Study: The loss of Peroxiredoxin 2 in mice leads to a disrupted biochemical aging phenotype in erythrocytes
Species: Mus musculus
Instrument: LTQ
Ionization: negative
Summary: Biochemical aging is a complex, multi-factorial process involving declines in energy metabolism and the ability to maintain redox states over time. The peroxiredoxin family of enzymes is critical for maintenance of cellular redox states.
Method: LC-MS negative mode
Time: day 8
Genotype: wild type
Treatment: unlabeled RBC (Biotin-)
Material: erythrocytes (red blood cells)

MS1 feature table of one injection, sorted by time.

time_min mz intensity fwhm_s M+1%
5.94 262.3 6.7e3 4 -
5.94 866.4 6.6e3 5 -
5.94 883.1 6.3e3 4 -
5.94 323.3 4.9e3 14 -
5.94 387.1 4.7e3 6 -
5.94 818.1 4.5e3 4 -
5.94 494.7 4.0e3 7 -
5.94 606.7 3.6e3 8 -
5.94 653.8 3.5e3 3 -
5.94 522.6 3.1e3 2 -
5.95 396.6 1.4e4 5 -
5.95 372.2 1.0e4 4 -
5.95 250.3 9.4e3 9 -
5.95 830.4 9.2e3 8 -
5.95 180.1 8.9e3 11 -
5.95 476.4 7.1e3 4 -
5.95 692.1 6.8e3 4 -
5.95 751.7 6.4e3 5 -
5.95 469.4 3.9e3 5 -
5.95 467.4 3.6e3 3 -
5.95 274.3 3.6e3 5 -
5.95 654.7 2.8e3 3 -
5.95 645.8 1.1e4 2 -
5.95 694.8 9.7e3 6 -
5.95 506.0 8.6e3 4 -
5.95 310.4 7.7e3 3 -
5.95 464.7 7.4e3 2 -
5.95 723.7 6.2e3 3 -
5.95 841.7 5.6e3 3 -
5.95 263.3 5.4e3 6 -
5.95 458.6 5.1e3 3 -
5.95 780.5 3.9e3 7 -
5.95 449.3 3.4e3 4 -
5.95 509.7 2.7e3 3 -
5.95 676.6 2.7e3 3 -
5.95 687.0 2.2e3 3 -
5.96 399.2 1.6e4 9 -
5.96 722.9 7.7e3 4 -
5.96 457.5 3.3e3 6 -
5.96 701.6 3.0e3 5 -
